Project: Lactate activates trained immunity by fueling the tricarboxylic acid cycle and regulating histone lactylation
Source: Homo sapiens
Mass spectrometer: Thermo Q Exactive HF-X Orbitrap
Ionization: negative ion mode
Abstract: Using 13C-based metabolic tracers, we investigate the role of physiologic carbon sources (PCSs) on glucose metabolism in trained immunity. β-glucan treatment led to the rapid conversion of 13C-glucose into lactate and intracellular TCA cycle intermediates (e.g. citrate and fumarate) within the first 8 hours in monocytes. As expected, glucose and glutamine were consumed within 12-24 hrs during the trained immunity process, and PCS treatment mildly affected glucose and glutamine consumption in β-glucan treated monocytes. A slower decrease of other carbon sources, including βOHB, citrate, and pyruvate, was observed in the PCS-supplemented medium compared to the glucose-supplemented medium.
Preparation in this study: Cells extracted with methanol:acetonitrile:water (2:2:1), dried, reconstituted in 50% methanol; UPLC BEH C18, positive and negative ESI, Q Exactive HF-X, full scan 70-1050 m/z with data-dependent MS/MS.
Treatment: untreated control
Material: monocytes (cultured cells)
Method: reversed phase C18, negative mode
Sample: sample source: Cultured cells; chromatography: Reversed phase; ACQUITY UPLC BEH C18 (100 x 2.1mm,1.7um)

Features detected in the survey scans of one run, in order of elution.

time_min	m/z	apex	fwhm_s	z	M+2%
3.28	112.986	1.0e5	1	-	-
3.28	122.025	4.1e4	3	-	-
3.28	135.032	8.5e3	4	-	-
3.29	111.009	5.8e3	17	-	-
3.30	96.970	4.1e4	5	-	-
3.30	145.051	1.4e4	3	-	-
3.30	112.986	1.1e5	2	-	-
3.31	101.025	4.2e4	3	-	-
3.31	116.072	3.3e4	3	-	-
3.31	151.062	5.0e3	3	-	-
3.31	148.919	4.7e3	114	-	-
3.31	75.009	9.4e4	2	-	-
3.32	88.041	5.0e4	3	-	-
3.32	144.965	4.8e3	37	-	-
3.33	94.981	8.2e4	12	-	-
3.33	73.030	6.0e3	114	-	-
3.33	95.980	4.9e3	29	-	-
3.33	119.035	2.5e4	2	-	-
3.33	78.959	9.2e3	5	-	-
3.34	91.004	6.4e3	36	-	-
3.35	76.970	1.4e4	3	-	-
3.35	140.987	3.5e4	4	-	-
3.35	110.976	3.1e4	5	-	-
3.35	138.988	2.2e4	7	-	-
3.37	122.025	4.5e4	1	-	-
3.37	116.072	3.4e4	4	-	-
3.37	130.088	6.4e4	3	-	-
3.38	88.041	5.8e4	4	-	-
3.38	111.020	5.7e4	14	-	-
3.38	110.976	3.6e4	4	-	-
3.38	74.025	2.5e4	5	-	-
3.38	138.988	2.3e4	4	-	-
3.38	145.051	1.8e4	7	-	-
3.38	135.032	1.0e4	5	-	-
3.38	126.004	6.1e3	29	-	-
3.38	151.062	4.8e3	3	-	-
3.39	146.962	1.7e4	94	-	-
3.39	124.041	5.0e4	9	-	-
3.39	140.987	3.4e4	3	-	-
3.43	112.986	1.2e5	7	-	-
3.43	112.052	9.5e4	21	-	-
3.43	130.088	5.6e4	3	-	-
3.43	111.020	5.2e4	3	-	-
3.43	96.970	4.3e4	9	-	-
3.43	101.025	4.0e4	1	-	-
3.43	116.072	3.8e4	8	-	-
3.43	135.032	8.9e3	2	-	-
3.44	151.062	5.1e3	8	-	-
3.44	138.988	2.1e4	2	-	-
3.44	76.970	1.3e4	7	-	-
3.44	118.944	4.6e3	3	-	-
3.45	123.082	1.1e4	4	-	-
3.45	145.051	1.5e4	3	-	-
3.45	129.976	7.3e3	32	-	-
3.46	130.088	5.6e4	6	-	-
3.46	122.025	4.7e4	4	-	-
3.46	101.025	4.7e4	4	-	-
3.46	134.048	2.3e4	14	-	-
3.46	135.032	9.5e3	8	-	-
3.46	124.008	1.4e5	7	-	-
3.46	112.052	9.0e4	7	-	-
3.46	102.949	4.4e4	3	-	-
3.46	127.015	3.3e4	26	-	-
3.46	128.036	2.1e4	8	-	-
3.46	99.009	8.6e3	4	-	-
3.48	96.970	3.8e4	3	-	-
3.48	138.988	2.5e4	2	-	-
3.48	116.036	2.4e4	14	-	-
3.48	96.960	1.6e4	59	-	-
3.49	112.986	1.3e5	5	-	-
3.49	111.020	5.6e4	6	-	-
3.49	124.041	4.4e4	3	-	-
3.49	140.987	3.3e4	5	-	-
3.49	105.020	1.6e4	37	-	-
3.49	145.051	1.3e4	1	1	-
3.50	151.027	4.8e4	3	-	-
3.50	122.025	4.6e4	3	-	-
3.50	99.009	9.3e3	3	-	-
3.51	119.035	3.2e4	3	-	-
3.54	76.970	1.3e4	3	-	-
3.54	138.988	2.4e4	2	-	-
3.54	126.905	1.6e4	113	-	-
3.55	124.041	4.7e4	9	-	-
3.55	122.025	4.6e4	1	-	-
3.55	126.031	2.8e4	13	-	-
3.55	130.051	1.8e4	5	1	-
3.55	153.020	1.6e4	4	1	-
3.55	71.014	1.4e4	21	-	-
3.55	153.031	6.1e3	4	-	-
3.56	75.009	1.0e5	14	-	-
3.56	101.025	5.4e4	5	-	-
3.56	88.041	5.2e4	9	-	-
3.56	119.035	3.4e4	11	-	-
3.56	134.048	2.7e4	14	-	-
3.56	110.025	8.7e3	40	-	-
3.56	87.009	2.5e4	2	-	-
3.57	138.988	2.4e4	3	-	-
3.58	94.981	6.9e4	13	-	-
3.58	102.949	4.7e4	3	1	-
3.59	140.987	3.2e4	11	-	-
3.61	110.976	3.3e4	3	-	-
3.61	99.009	9.0e3	11	-	-
3.61	126.004	7.0e3	10	-	-
3.61	135.032	6.0e3	2	-	-
3.61	130.088	5.7e4	3	-	-
3.61	111.020	5.7e4	3	-	-
3.61	88.041	5.5e4	3	-	-
3.61	122.025	4.7e4	4	-	-
3.61	101.025	4.4e4	2	-	-
3.61	116.072	3.9e4	14	-	-
3.61	127.015	3.3e4	5	-	-
3.61	121.030	2.8e4	97	-	-
3.61	116.036	2.6e4	4	-	-
3.61	138.988	2.5e4	2	-	-
3.61	103.040	1.8e4	67	-	-
3.61	145.051	1.6e4	5	1	7
3.61	102.957	1.4e4	32	-	-
3.61	146.966	1.1e4	16	-	-
3.61	147.030	9.9e3	35	-	-
3.62	151.062	5.3e3	8	-	-
3.62	102.949	4.4e4	4	-	-
3.63	96.970	3.9e4	7	-	-
3.66	130.088	5.2e4	3	-	-
3.66	101.025	4.2e4	4	-	-
3.66	135.032	1.1e4	4	-	-
3.66	136.910	8.9e3	34	-	-
3.66	126.881	6.7e3	34	-	-
3.66	128.878	4.9e3	26	-	-
3.66	112.052	9.6e4	7	-	-
3.66	88.041	5.4e4	9	-	-
3.66	111.020	5.1e4	4	-	-
3.66	110.976	3.5e4	11	-	-
3.66	128.036	2.1e4	13	-	-
3.67	112.986	1.2e5	2	-	-
3.67	133.026	4.8e3	4	-	-
3.68	122.025	4.4e4	3	-	-
3.68	140.109	5.9e3	4	-	-
3.68	87.020	2.4e4	4	-	-
3.69	101.025	4.3e4	2	-	-
3.69	115.004	5.7e3	25	-	-
3.70	138.988	2.3e4	2	-	-
3.71	96.970	3.5e4	5	-	-
3.71	87.009	3.0e4	26	-	-
3.71	102.949	4.2e4	3	-	-
3.71	91.004	4.9e3	7	-	-
3.72	159.103	5.8e3	4	-	-
3.73	122.025	4.9e4	4	-	-
3.74	75.009	9.9e4	5	-	-
3.74	124.041	4.5e4	3	-	-
3.74	101.025	4.4e4	5	-	-
3.74	119.035	3.1e4	5	-	-
3.74	96.960	2.2e4	18	-	-
3.74	144.046	1.9e4	5	-	-
3.74	99.045	1.1e4	2	-	-
3.74	130.088	4.7e4	2	-	-
3.74	101.025	3.6e4	2	-	-
3.74	111.009	6.0e3	61	-	-
3.76	94.981	4.8e4	3	-	-
3.76	127.015	3.2e4	9	-	-
3.76	145.087	1.1e4	5	1	-
3.76	112.052	1.0e5	4	-	-
3.76	102.949	4.1e4	3	-	-
3.76	140.986	2.8e4	1	-	-
3.76	147.030	1.0e4	34	-	-
3.78	135.032	1.1e4	6	-	-
3.78	124.041	4.1e4	3	-	-
3.78	146.962	1.6e4	24	-	-
3.79	94.981	6.1e4	1	-	-
3.79	96.970	3.8e4	4	-	-
3.79	138.988	2.7e4	8	-	-
3.79	140.987	2.7e4	3	-	-
3.80	124.008	1.3e5	5	-	-
3.80	75.009	1.1e5	4	-	-
3.80	111.020	6.0e4	7	-	-
3.80	130.088	5.6e4	6	-	-
3.80	122.025	5.0e4	3	-	-
3.80	127.015	3.4e4	11	-	-
3.80	119.035	3.1e4	3	-	-
3.80	134.048	1.9e4	3	-	-
3.80	145.051	1.6e4	10	-	-
3.80	126.004	6.7e3	23	-	-
3.80	88.041	5.7e4	3	-	-
3.80	101.025	4.4e4	4	-	-
3.80	126.031	3.0e4	9	-	-
3.80	116.036	2.6e4	25	-	-
3.80	142.051	2.2e4	43	-	-
3.80	99.045	1.2e4	79	1	-
3.80	135.032	9.1e3	3	-	-
3.81	124.041	4.5e4	8	-	-
3.82	99.009	9.7e3	22	-	-
3.82	138.020	7.6e3	108	-	-
3.84	140.987	2.8e4	2	-	-
3.84	140.108	1.2e4	4	1	-
3.85	88.041	5.3e4	3	-	-
3.85	102.949	4.3e4	6	-	-
3.85	119.035	3.0e4	3	-	-
3.85	147.942	5.6e3	26	-	-
3.85	83.036	5.3e3	53	-	-
3.85	138.988	2.8e4	3	-	-
3.85	134.048	1.9e4	4	-	-
3.86	101.025	4.1e4	5	-	-
3.86	144.965	5.1e3	47	-	-
3.86	96.970	3.8e4	4	-	-
3.86	119.035	2.9e4	1	-	-
3.87	140.987	2.6e4	2	-	-
3.88	130.088	4.8e4	2	-	-
3.88	116.072	3.6e4	7	-	-
3.89	88.041	5.6e4	3	-	-
3.89	111.020	5.2e4	3	-	-
3.89	119.035	3.2e4	5	-	-
3.89	140.987	2.7e4	3	-	-
3.89	151.062	6.1e3	27	-	-
3.90	110.976	3.6e4	7	-	-
3.90	102.957	2.0e4	13	-	-
3.90	129.020	1.6e4	148	-	-
3.90	145.051	1.6e4	9	-	-
3.92	140.987	2.6e4	2	-	-
3.92	124.041	4.7e4	3	-	-
3.92	101.025	3.7e4	2	-	-
3.92	116.072	3.5e4	1	-	-
3.93	130.088	5.1e4	2	-	-
3.93	110.976	3.7e4	4	-	-
3.93	96.970	3.6e4	3	-	-
3.93	138.988	2.9e4	5	-	-
3.93	118.967	4.4e3	43	-	-
3.93	135.032	5.7e3	4	-	-
3.94	116.072	3.7e4	3	-	-
3.94	126.031	2.7e4	2	-	-
3.94	134.048	2.1e4	7	-	-
3.94	104.954	6.1e3	18	-	-
3.95	88.041	5.5e4	3	-	-
3.95	101.025	3.9e4	3	-	-
3.95	96.970	3.8e4	9	-	-
3.96	119.035	3.2e4	5	-	-
3.97	94.981	5.7e4	18	-	-
3.97	140.987	2.6e4	1	-	-
3.97	145.051	1.2e4	3	-	-
3.98	118.944	4.5e3	10	-	-
3.99	124.041	4.6e4	4	-	-
3.99	101.025	4.0e4	3	-	-
3.99	126.031	3.0e4	2	-	-
3.99	138.988	2.9e4	4	-	-
3.99	140.987	2.7e4	5	-	-
4.00	88.041	5.6e4	5	-	-
4.00	122.025	4.7e4	6	-	-
4.00	130.088	5.0e4	4	-	-
4.01	121.030	1.0e5	1	-	-
4.02	110.976	3.6e4	7	-	-
4.03	108.997	2.7e4	12	-	-
4.03	145.051	1.3e4	2	-	-
4.04	119.035	3.0e4	2	-	-
4.04	74.025	8.7e3	9	-	-
4.05	151.027	1.8e4	2	-	-
4.06	111.020	5.6e4	8	-	-
4.06	101.025	4.2e4	4	-	-
4.06	117.020	2.2e4	50	-	-
4.06	135.032	5.3e3	7	-	-
4.07	130.088	4.7e4	2	-	-
4.08	145.051	1.5e4	5	-	-
4.09	145.087	9.7e4	2	1	-
4.09	138.988	2.9e4	10	-	-
4.09	102.957	2.0e4	7	-	-
4.10	112.052	1.0e5	5	-	-
4.10	130.088	5.5e4	5	-	-
4.10	134.048	2.1e4	9	-	-
4.10	96.960	1.9e4	7	-	-
4.10	118.067	9.2e3	3	-	-
4.10	135.032	5.7e3	8	-	-
4.10	116.072	3.5e4	10	-	-
4.11	102.949	4.1e4	8	1	-
4.11	146.962	1.6e4	27	-	-
4.11	111.020	5.5e4	4	-	-
4.11	94.981	5.2e4	2	-	-
4.11	101.025	3.9e4	6	-	-
4.12	84.991	9.2e3	24	-	-
4.13	126.031	2.8e4	15	-	-
4.13	122.025	5.0e4	8	-	-
4.13	119.035	3.2e4	6	-	-
4.14	112.052	1.0e5	2	-	-
4.14	75.009	1.0e5	1	-	-
4.14	124.041	4.6e4	7	-	-
4.14	140.987	2.4e4	5	-	-
4.14	91.004	6.4e3	25	-	-
4.15	94.981	5.4e4	5	-	-
4.15	157.087	8.1e3	13	-	-
4.17	130.088	4.8e4	3	-	-
4.17	107.051	4.5e3	4	-	-
4.17	91.004	4.7e3	3	-	-
4.18	87.009	2.5e4	7	1	-
4.18	76.970	1.3e4	49	-	-
4.19	122.025	4.5e4	2	-	-
4.19	140.987	2.4e4	2	-	-
4.19	145.051	1.3e4	5	-	-
4.19	146.025	7.0e3	7	-	-
4.21	119.035	2.9e4	5	-	-
4.21	134.048	2.3e4	7	-	-
4.22	124.008	1.4e5	9	-	-
4.22	112.052	1.1e5	4	-	-
4.22	111.020	6.4e4	6	-	-
4.22	122.025	5.0e4	3	-	-
4.22	124.041	4.9e4	2	-	-
4.22	101.025	4.6e4	1	-	-
4.22	110.976	4.1e4	14	-	-
4.22	116.072	3.6e4	6	1	-
4.22	138.988	3.1e4	6	-	-
4.22	116.036	2.6e4	11	-	-
4.22	140.987	2.5e4	5	-	-
4.22	142.051	2.3e4	32	-	-
4.22	128.036	2.2e4	33	-	-
4.22	130.051	2.1e4	46	-	-
4.22	133.107	1.5e4	161	-	-
4.22	145.051	1.5e4	3	1	-
4.22	118.041	9.5e3	81	-	-
4.22	151.062	6.1e3	2	-	-
4.22	88.041	6.0e4	11	-	-
4.22	91.004	4.7e3	6	-	-
4.23	99.009	9.9e3	41	-	-
4.24	75.009	1.1e5	6	-	-
4.24	127.015	3.4e4	48	-	-
4.24	126.004	5.7e3	12	-	-
4.24	98.025	7.3e3	177	-	-
4.24	95.025	7.1e3	136	-	-
4.25	104.954	8.1e3	18	-	-
4.26	94.981	4.8e4	6	-	-
4.26	119.035	3.1e4	6	-	-
4.27	151.062	5.7e3	5	-	-
4.27	102.949	4.0e4	6	-	-
4.27	108.997	2.5e4	8	-	-
4.27	118.041	8.9e3	9	-	-
4.28	88.041	5.3e4	3	-	-
4.28	135.032	6.1e3	6	-	-
4.29	130.088	4.9e4	4	-	-
4.29	96.970	3.3e4	2	-	-
4.29	126.031	3.1e4	15	-	-
4.29	102.957	2.6e4	18	-	-
4.29	145.051	1.4e4	2	-	-
4.29	147.030	1.1e4	14	-	-
4.29	118.944	5.1e3	11	-	-
4.29	155.072	4.7e3	4	-	-
4.30	138.988	3.3e4	5	-	-
4.32	149.061	7.1e3	3	-	-
4.32	116.072	3.4e4	3	-	-
4.32	96.970	3.4e4	2	-	-
4.32	145.051	1.3e4	2	-	-
4.32	134.062	8.0e3	3	-	-
4.34	96.960	2.0e4	16	-	-
4.35	94.981	5.0e4	3	-	-
4.35	134.048	3.8e4	5	1	-
4.35	96.970	3.3e4	2	-	-
4.35	102.949	3.6e4	3	-	-
4.35	116.072	3.3e4	4	-	-
4.36	112.052	1.0e5	6	-	-
4.36	75.009	1.0e5	4	-	-
4.36	88.041	5.6e4	4	-	-
4.36	111.020	5.2e4	3	-	-
4.36	145.051	1.3e4	3	-	-
4.37	140.987	2.3e4	10	-	-
4.38	130.088	4.8e4	9	-	-
4.38	138.988	3.0e4	4	-	-
4.38	144.965	5.2e3	8	-	-
4.39	122.025	5.0e4	15	-	-
4.39	135.032	5.2e3	14	-	-
4.40	75.009	1.0e5	4	-	-
4.40	141.868	5.2e3	40	-	-
4.41	94.981	5.1e4	5	-	-
4.41	116.036	2.5e4	7	-	-
4.41	144.965	4.9e3	5	-	-
4.42	124.041	4.8e4	17	-	-
4.42	126.881	8.8e3	45	-	-
4.42	91.004	4.5e3	10	-	-
4.42	101.025	3.8e4	8	-	-
4.42	151.062	5.6e3	4	-	-
4.43	111.020	5.3e4	3	-	-
4.43	118.041	8.2e3	3	-	-
4.44	112.052	1.0e5	6	-	-
4.45	96.970	3.6e4	7	-	-
4.45	108.997	2.7e4	10	-	-
4.45	146.962	1.4e4	100	-	-
4.47	94.981	4.7e4	1	-	-
4.47	138.988	3.4e4	6	-	-
4.47	108.997	2.9e4	6	-	-
4.47	151.062	6.0e3	3	-	-
4.48	96.970	3.5e4	3	-	-
4.49	145.051	1.3e4	4	1	-
4.50	140.986	2.0e4	1	-	-
4.50	96.960	2.0e4	10	-	-
4.50	91.004	4.5e3	3	-	-
4.50	94.981	4.4e4	3	-	-
4.50	130.088	4.4e4	2	-	-
4.50	101.025	3.5e4	1	-	-
4.52	111.020	5.5e4	3	-	-
4.52	102.957	2.8e4	13	-	-
4.53	112.052	1.0e5	3	-	-
4.53	75.009	9.9e4	10	-	-
4.53	101.025	3.8e4	3	-	-
4.53	110.976	3.7e4	11	-	-
4.53	119.035	3.0e4	3	-	-
4.53	116.036	2.7e4	12	-	-
4.54	88.041	5.7e4	9	-	-
4.54	126.031	2.8e4	3	-	-
